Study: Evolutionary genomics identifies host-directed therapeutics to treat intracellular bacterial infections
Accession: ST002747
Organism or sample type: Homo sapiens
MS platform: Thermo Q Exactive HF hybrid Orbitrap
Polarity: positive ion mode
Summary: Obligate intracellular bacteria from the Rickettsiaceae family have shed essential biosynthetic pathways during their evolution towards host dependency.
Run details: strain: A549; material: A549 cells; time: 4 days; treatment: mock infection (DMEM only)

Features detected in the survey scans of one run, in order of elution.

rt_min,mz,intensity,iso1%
5.32,1512.113,6.2e6,112
5.32,1458.120,6.0e6,112
5.32,732.609,1.6e6,-
5.33,1526.152,1.1e7,-
5.33,838.559,8.0e6,55
5.33,1514.053,7.7e6,91
5.33,301.796,6.7e6,-
5.33,769.548,5.1e6,-
5.33,788.596,3.1e6,-
5.33,758.957,1.9e6,-
5.33,1439.032,1.6e6,-
5.33,731.608,1.6e6,-
5.33,1582.121,1.4e6,-
5.33,1492.136,7.1e6,102
5.33,1534.109,5.9e6,50
5.33,1485.141,5.2e6,-
5.33,732.588,1.7e6,-
5.34,1494.086,8.2e6,86
5.34,1539.154,3.6e6,-
5.34,783.325,1.6e6,-
5.34,757.368,1.5e6,-
5.35,1506.086,8.3e6,110
5.35,1465.146,7.5e6,-
5.35,1496.044,6.9e6,93
5.35,1558.146,3.6e6,-
5.35,1560.127,2.7e6,-
5.35,780.552,1.2e6,-
5.35,1464.035,1.0e7,84
5.35,607.508,2.2e6,-
5.35,784.187,1.7e6,-
5.35,758.191,1.6e6,-
5.36,301.789,6.4e6,-
5.36,1557.168,5.2e6,-
5.36,1520.106,3.0e6,132
5.36,1562.072,1.9e6,113
5.37,1466.087,1.1e7,96
5.37,1446.030,4.1e6,94
5.37,1414.038,3.5e6,50
5.37,1457.072,2.8e6,-
5.37,729.526,2.5e6,-
